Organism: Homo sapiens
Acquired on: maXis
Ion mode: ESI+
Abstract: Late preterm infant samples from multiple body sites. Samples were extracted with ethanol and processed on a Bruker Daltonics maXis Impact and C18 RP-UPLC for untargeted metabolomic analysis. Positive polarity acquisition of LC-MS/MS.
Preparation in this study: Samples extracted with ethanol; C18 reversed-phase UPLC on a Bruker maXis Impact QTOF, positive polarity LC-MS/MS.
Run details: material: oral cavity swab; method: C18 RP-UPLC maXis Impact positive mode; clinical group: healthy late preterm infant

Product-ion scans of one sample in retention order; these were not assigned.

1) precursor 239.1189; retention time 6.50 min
77.037	5
95.045	6
105.030	100
106.033	10
163.069	24
197.005	4
215.015	4

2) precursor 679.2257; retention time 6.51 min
337.092	49
338.094	9
365.122	100
366.126	23

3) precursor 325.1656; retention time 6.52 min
98.981	34
110.980	20
136.994	12
138.974	57
156.984	100
157.988	4
213.046	9
215.015	5

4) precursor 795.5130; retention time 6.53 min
117.086	1
337.091	1
339.278	1
793.425	1
795.514	100

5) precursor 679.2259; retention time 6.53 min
337.092	47
338.096	11
365.122	100
366.126	24
367.127	4

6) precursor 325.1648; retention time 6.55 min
98.980	48
105.029	6
110.980	24
128.991	4
136.994	7
138.974	74
155.005	3
156.983	100
174.995	5
197.005	9
213.043	8
215.012	8

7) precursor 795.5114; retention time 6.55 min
117.087	1
339.278	1
795.513	100

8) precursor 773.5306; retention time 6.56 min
99.077	5
115.070	14
117.086	100
118.088	7
157.116	11
175.127	61
176.132	6
184.066	5
233.166	27
291.205	8
459.193	6
461.221	6
770.924	5
771.417	10

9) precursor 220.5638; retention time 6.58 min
77.038	10
95.045	17
105.030	84
106.034	5
150.979	39
151.980	8
160.984	13
168.987	15
178.994	36
197.004	64
198.010	5
209.017	5
212.974	6
215.014	100

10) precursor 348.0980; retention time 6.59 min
95.046	8
105.029	100
106.034	40
107.035	18
108.035	7
149.053	29
160.983	6
163.069	41
164.072	30
165.075	16
166.079	9
178.994	10
197.004	24
215.013	31

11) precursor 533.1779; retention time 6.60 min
105.029	96
106.033	8
163.068	76
164.072	9
197.004	7
215.014	13
359.065	5
362.112	74
363.115	9
399.094	11
503.116	100
504.119	31
505.122	6
521.126	12

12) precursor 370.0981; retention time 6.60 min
95.046	5
105.029	100
106.033	9
150.977	6
163.069	38
164.073	4
209.016	11
212.976	4
234.996	4
253.004	18
357.023	3

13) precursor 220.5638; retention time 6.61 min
77.036	9
95.046	14
105.029	75
106.032	4
132.971	4
148.982	6
150.977	36
160.985	14
168.987	16
178.994	31
197.003	59
212.974	5
215.014	100
216.023	3

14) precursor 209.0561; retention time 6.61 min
77.036	9
95.046	18
105.030	100
106.033	4
149.053	21
160.983	4
178.994	22
197.005	34

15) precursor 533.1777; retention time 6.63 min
105.029	100
106.033	6
163.069	65
164.071	11
197.004	10
215.013	15
359.062	6
362.112	51
363.115	4
399.094	13
503.116	88
504.118	26
521.126	11
531.340	7

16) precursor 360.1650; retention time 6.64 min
105.029	100
106.034	9
163.069	92
164.074	11
197.003	4
215.015	7

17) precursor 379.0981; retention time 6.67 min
105.029	83
106.032	9
163.068	100
164.072	13

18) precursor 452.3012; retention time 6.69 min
89.056	16
105.029	24
111.040	11
145.116	24
149.053	17
155.064	100
156.066	9
157.080	21
163.125	38
173.074	16
217.096	14
255.149	8
295.061	23
317.183	23

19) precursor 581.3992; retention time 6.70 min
81.068	7
99.077	32
105.030	5
115.070	41
117.086	10
136.054	7
149.054	15
157.116	100
158.119	8
175.125	6
267.144	9
283.011	6
295.065	5
400.284	8

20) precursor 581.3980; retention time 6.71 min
81.067	14
99.077	24
105.029	11
115.070	30
117.086	12
149.052	9
157.116	100
158.119	17
163.069	11
175.124	7
237.112	12
362.113	8
400.284	7
578.330	6

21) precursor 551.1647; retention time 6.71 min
105.029	14
149.053	100
150.055	10
163.067	7
193.076	7

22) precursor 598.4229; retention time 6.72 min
99.077	15
105.029	25
115.071	20
117.087	8
149.055	20
157.116	51
163.068	62
164.072	7
215.158	7
258.266	14
261.096	28
362.113	18
365.118	100
428.073	8

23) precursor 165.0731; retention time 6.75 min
77.036	25
95.045	34
96.048	4
105.030	100
106.033	14

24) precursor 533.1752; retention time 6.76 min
105.029	86
163.068	100
164.071	11
215.013	13
301.095	28
362.111	72
363.114	8
381.083	14
399.092	50
400.096	12
503.114	74
504.117	22
521.123	29
522.127	9

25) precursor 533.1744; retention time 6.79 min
105.029	85
149.052	11
163.068	100
164.071	11
215.012	13
301.094	28
362.110	68
363.113	9
381.082	13
399.092	50
400.096	11
503.113	81
504.116	25
521.122	24

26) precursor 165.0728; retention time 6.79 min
77.035	24
95.045	35
96.048	4
105.030	100
106.033	15

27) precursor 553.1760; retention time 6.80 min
89.056	2
105.029	10
106.043	6
149.053	5
163.067	10
164.071	2
293.198	2
315.989	2
333.078	24
334.079	3
388.283	2
431.146	16
432.151	4
553.176	100

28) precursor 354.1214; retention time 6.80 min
77.038	3
95.045	3
105.029	100
106.031	6
149.051	3
163.068	35
199.035	7
303.055	3

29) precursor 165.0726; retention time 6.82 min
77.035	25
95.044	35
96.048	3
105.030	100
106.033	15

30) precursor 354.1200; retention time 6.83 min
95.044	6
105.028	100
106.032	13
149.052	5
163.066	48
164.071	7
199.033	6
239.067	4
303.054	9
304.060	3

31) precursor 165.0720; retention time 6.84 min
77.035	26
78.038	3
95.044	38
96.047	4
105.030	100
106.032	14

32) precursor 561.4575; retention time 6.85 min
89.056	16
95.081	11
121.059	21
133.079	18
177.103	8
247.191	11
293.232	8
307.247	7
321.263	7
405.351	8
419.364	14
543.448	11
559.352	10
561.456	100

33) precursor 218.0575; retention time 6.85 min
77.034	9
95.037	5
105.028	100
132.964	11
150.976	58
151.981	6
160.982	10
168.985	27
178.991	16
197.002	37
212.971	8
215.011	54

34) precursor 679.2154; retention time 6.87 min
89.055	4
133.079	6
177.104	3
247.194	3
337.087	34
338.090	7
365.117	100
366.120	21
367.124	3

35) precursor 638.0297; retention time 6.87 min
89.056	64
121.059	30
133.079	100
144.069	28
165.084	18
166.082	35
177.104	49
247.194	51
291.217	34
337.187	51
355.197	20
407.182	32
451.204	31
495.233	23

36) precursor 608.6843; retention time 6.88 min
89.055	63
121.058	39
124.074	25
133.079	100
144.071	41
165.082	24
166.082	29
177.103	57
247.193	58
291.217	32
407.184	35
451.205	36
495.230	25
605.393	31

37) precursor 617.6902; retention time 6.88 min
89.055	68
102.063	21
121.059	47
124.075	21
133.079	100
144.069	18
165.083	18
177.104	51
247.194	47
291.218	26
407.183	19
451.208	32
495.231	18
539.979	18

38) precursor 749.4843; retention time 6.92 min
89.062	55
102.070	17
121.067	25
124.084	19
133.089	100
144.080	17
147.084	16
165.094	17
177.116	50
247.211	53
291.238	44
746.455	55
746.961	44
747.464	26

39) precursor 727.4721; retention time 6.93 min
89.062	48
102.070	14
121.067	25
124.084	21
133.089	100
144.080	16
165.095	19
166.095	15
177.116	50
247.211	50
291.238	44
724.441	56
724.945	42
725.449	24

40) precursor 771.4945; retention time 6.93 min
89.062	52
121.067	21
133.089	100
144.080	29
165.095	16
166.094	22
177.116	53
247.211	56
291.238	50
407.212	16
451.240	19
768.468	63
768.974	67
769.477	37

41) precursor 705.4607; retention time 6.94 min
89.062	45
102.070	20
121.068	36
124.084	26
133.089	100
155.103	17
165.095	21
177.116	51
247.211	58
291.238	41
365.144	17
702.429	61
702.930	52
703.434	23

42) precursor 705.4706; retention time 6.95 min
89.063	58
102.072	19
121.069	34
124.085	20
133.091	100
147.086	18
165.097	23
166.097	16
177.119	47
247.214	60
291.242	41
702.439	77
702.942	60
703.445	31

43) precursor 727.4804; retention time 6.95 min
89.063	54
121.069	30
124.086	19
133.091	100
144.083	22
165.097	21
166.097	22
177.119	54
247.215	62
291.243	50
451.247	19
724.454	95
724.956	78
725.458	40

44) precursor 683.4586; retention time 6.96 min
89.063	52
102.072	19
121.069	35
124.086	22
133.091	100
144.083	18
147.086	16
165.097	21
177.119	46
247.215	63
291.242	43
680.425	93
680.928	73
681.429	38

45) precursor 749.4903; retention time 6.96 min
89.063	48
121.069	27
133.091	100
144.083	26
165.097	22
166.097	24
177.119	50
247.215	58
291.243	45
407.218	17
451.246	23
746.468	87
746.971	69
747.474	39

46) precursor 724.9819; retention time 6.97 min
89.063	55
121.069	29
124.085	13
133.091	100
144.083	22
147.086	17
165.097	17
166.097	20
177.119	54
221.147	17
247.215	63
291.243	50
407.218	17
451.246	19

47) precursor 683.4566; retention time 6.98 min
89.064	50
102.072	17
121.070	33
124.087	18
133.092	86
144.084	15
165.099	17
177.120	39
247.217	54
291.245	35
451.250	16
680.430	100
680.933	74
681.434	37

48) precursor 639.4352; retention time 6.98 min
89.064	44
102.072	15
121.070	32
124.086	18
133.092	81
144.084	12
147.087	15
165.098	18
177.120	35
247.217	48
291.244	29
636.402	100
636.904	66
637.405	34

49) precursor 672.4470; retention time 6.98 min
89.064	63
121.071	32
133.092	100
144.083	20
147.087	21
165.098	21
166.099	22
177.120	49
247.217	71
291.246	55
407.221	30
451.248	34
495.277	24
647.392	21

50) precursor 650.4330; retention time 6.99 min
89.064	67
121.070	36
133.092	100
144.084	27
165.098	22
177.120	59
184.081	28
247.217	76
291.245	57
337.120	25
407.222	34
451.250	44
495.278	31
625.378	24

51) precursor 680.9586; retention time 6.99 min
89.064	60
121.070	35
124.086	15
133.092	100
144.083	24
147.087	22
165.098	20
166.098	24
177.121	53
247.217	68
291.244	46
365.152	36
407.222	16
451.251	20

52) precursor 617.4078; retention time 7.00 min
89.064	35
121.070	31
133.092	50
144.083	12
147.086	12
165.098	12
177.120	25
247.216	33
291.243	18
407.220	11
451.247	11
614.387	100
614.889	61
615.389	29

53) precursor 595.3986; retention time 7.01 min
89.064	31
121.070	33
133.091	51
144.083	12
147.086	11
165.098	12
177.120	24
247.216	34
291.244	17
407.222	11
451.249	11
592.374	100
592.874	66
593.375	33

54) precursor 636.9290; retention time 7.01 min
89.064	62
121.070	45
133.092	100
144.083	32
147.087	22
149.103	19
157.129	34
165.098	26
166.098	22
177.120	47
247.216	72
291.244	48
407.220	20
451.248	26

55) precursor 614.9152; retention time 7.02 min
89.064	67
121.070	56
133.092	100
144.084	28
147.086	27
149.102	16
165.098	26
166.098	23
177.120	53
247.216	77
291.245	54
407.220	28
451.249	28
495.276	20

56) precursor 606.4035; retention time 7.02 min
89.064	95
121.070	54
133.092	100
144.083	26
147.087	29
165.098	32
177.119	54
247.216	80
291.243	49
363.193	22
407.220	54
451.248	57
495.276	34
581.351	25

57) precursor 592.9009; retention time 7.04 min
89.064	59
121.070	46
133.091	100
144.082	25
147.087	25
149.102	20
165.096	19
166.097	19
177.120	42
247.216	58
291.244	35
407.221	22
451.250	23
495.276	17

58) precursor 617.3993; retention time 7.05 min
89.064	8
121.070	6
133.092	12
144.084	4
177.120	6
247.216	7
291.244	4
319.237	11
540.027	3
614.386	18
614.888	12
615.056	3
615.389	7
617.395	100

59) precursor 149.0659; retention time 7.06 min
77.043	20
78.048	3
95.053	29
105.039	100
106.042	7
149.066	10

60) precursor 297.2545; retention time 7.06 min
81.074	40
93.074	15
95.090	55
107.091	18
109.106	33
121.105	15
135.123	22
139.119	15
155.150	26
169.129	100
169.166	40
183.145	96
215.029	15
251.246	22

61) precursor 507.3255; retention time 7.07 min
89.063	9
121.070	14
133.090	15
147.087	8
149.065	5
177.119	5
247.216	8
251.091	5
407.220	7
451.245	4
504.317	35
504.817	29
505.317	18
507.326	100

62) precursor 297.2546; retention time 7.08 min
79.058	5
81.073	15
93.074	8
95.090	33
107.090	5
109.105	13
113.065	6
121.107	7
135.123	9
153.133	8
169.166	34
183.146	100
184.150	14
251.249	14

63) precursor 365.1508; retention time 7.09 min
89.062	4
95.055	3
215.031	4
243.111	11
365.151	100

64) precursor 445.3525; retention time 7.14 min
87.049	19
107.088	11
109.106	14
117.097	17
133.108	12
135.124	13
141.026	17
169.022	12
175.147	11
287.214	17
427.382	23
442.350	45
443.325	49
443.359	100

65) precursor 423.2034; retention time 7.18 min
105.040	2
163.062	2
163.086	1
181.000	1
251.094	1
301.159	35
302.163	5
303.171	1
353.218	2
371.235	4
372.236	1
420.305	24
421.310	6
423.204	100

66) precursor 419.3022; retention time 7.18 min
105.040	7
142.069	2
151.012	1
163.085	16
164.088	1
171.074	1
293.152	3
301.158	5
333.188	1
353.220	1
371.231	2
416.763	1
417.284	1
419.303	100

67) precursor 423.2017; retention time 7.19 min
89.066	1
105.040	3
153.002	2
162.986	2
181.000	3
243.113	2
301.158	36
302.162	5
335.209	1
353.218	3
371.230	5
420.303	29
421.307	8
423.202	100

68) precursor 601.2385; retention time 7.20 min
89.066	2
133.094	3
163.085	1
177.121	1
233.092	19
234.095	3
261.122	2
365.157	3
381.117	24
382.120	5
479.194	6
480.198	2
599.391	2
601.239	100

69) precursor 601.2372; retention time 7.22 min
89.065	2
133.093	3
149.069	1
177.121	1
233.091	17
234.093	2
261.125	2
365.156	2
381.116	20
382.121	4
479.193	15
480.199	4
599.391	2
601.237	100

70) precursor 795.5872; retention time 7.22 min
89.065	1
133.093	1
177.122	1
792.636	1
793.008	1
793.567	1
795.587	100

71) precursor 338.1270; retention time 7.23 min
105.039	73
137.018	22
147.128	21
163.039	39
163.086	27
181.048	27
205.103	45
207.065	68
227.118	27
233.084	36
251.097	100
277.110	79
318.223	49
338.129	94

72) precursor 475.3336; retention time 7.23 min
71.091	3
89.064	13
105.040	3
133.094	12
154.097	4
177.121	10
233.085	3
251.093	6
277.108	4
472.324	43
472.824	28
473.371	77
473.824	4
475.332	100

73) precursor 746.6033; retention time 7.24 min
85.106	8
89.065	46
127.155	8
133.093	100
177.122	65
178.127	10
221.151	19
265.178	8
271.277	7
315.308	10
547.364	7
729.574	25
730.577	11
746.604	63

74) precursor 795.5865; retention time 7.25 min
89.066	1
133.094	2
792.508	1
792.636	1
793.566	1
795.588	100

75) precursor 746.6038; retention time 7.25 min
85.107	9
89.065	46
117.098	7
127.155	8
133.094	100
175.107	7
177.122	56
221.151	17
265.180	8
315.304	9
547.366	9
729.576	28
730.578	9
746.604	62

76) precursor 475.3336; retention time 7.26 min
85.107	4
89.066	6
133.095	8
142.095	3
154.096	4
251.098	3
277.112	3
472.325	26
472.826	21
473.370	100
475.333	70

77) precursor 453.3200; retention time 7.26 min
89.065	16
133.092	16
149.069	8
177.122	16
205.060	8
207.066	6
241.229	7
251.096	14
275.125	6
277.112	9
450.310	70
450.813	52
451.314	21
453.322	100

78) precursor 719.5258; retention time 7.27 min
719.526	100
719.956	1

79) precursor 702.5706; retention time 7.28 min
85.106	11
89.064	43
117.097	10
133.092	100
177.121	51
184.082	11
221.149	12
271.276	9
315.305	11
365.155	14
503.330	8
685.543	29
686.546	11
702.570	54

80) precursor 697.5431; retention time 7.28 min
89.065	12
99.085	28
115.081	23
117.097	17
133.092	32
157.130	100
158.133	8
177.121	12
215.176	12
355.299	26
356.301	8
685.546	8
694.514	59
695.506	15

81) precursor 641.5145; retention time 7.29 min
71.091	10
85.107	14
89.064	53
113.138	5
117.097	8
133.092	100
134.097	6
144.083	6
175.104	6
177.121	46
221.149	8
261.235	9
459.303	5
639.441	30

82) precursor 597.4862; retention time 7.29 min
71.090	11
85.105	17
87.050	9
89.065	75
117.094	7
133.092	100
149.066	8
177.121	50
221.148	13
233.087	9
261.233	10
381.113	10
415.274	8
595.410	55

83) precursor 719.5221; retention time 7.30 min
719.523	100

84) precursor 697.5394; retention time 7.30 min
89.064	15
99.085	30
115.081	23
117.096	11
133.093	20
157.130	100
158.133	9
177.120	13
215.173	9
355.299	24
356.303	6
693.507	7
694.510	56
695.514	22

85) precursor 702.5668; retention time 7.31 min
85.105	11
89.064	42
117.096	9
127.154	8
133.092	100
177.121	50
221.149	13
271.276	9
315.304	8
365.151	9
503.329	10
685.539	28
686.544	9
702.565	49

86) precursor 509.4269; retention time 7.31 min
85.105	26
89.064	90
97.105	7
113.136	7
133.092	100
134.095	8
177.120	51
283.187	9
289.174	8
327.217	11
333.205	10
340.233	9
377.233	8
507.352	75

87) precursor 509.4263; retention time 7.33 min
71.090	10
83.089	6
85.106	25
87.049	7
89.064	89
111.121	7
133.091	100
177.120	34
283.184	7
327.218	8
333.203	11
340.235	7
475.293	9
507.350	36

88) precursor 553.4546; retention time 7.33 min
71.088	5
85.105	18
89.064	64
99.122	5
107.074	5
113.138	9
117.097	6
133.092	100
134.093	7
169.203	5
177.120	40
221.150	6
371.245	7
551.377	11

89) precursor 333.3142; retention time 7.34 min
85.104	9
89.064	9
105.039	32
135.124	5
149.066	100
150.071	10
151.101	9
179.010	5
197.020	7
215.031	5
331.223	4

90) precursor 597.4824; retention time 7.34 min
71.090	5
85.105	19
87.049	7
89.064	57
99.120	6
117.097	8
127.154	5
133.092	100
134.094	6
177.119	46
221.149	7
311.269	7
407.073	6
595.404	10

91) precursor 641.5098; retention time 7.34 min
85.105	15
89.064	60
113.138	6
117.097	10
131.077	8
133.092	100
177.120	42
183.219	8
221.146	10
271.275	6
389.276	8
607.375	6
638.442	6
639.437	10
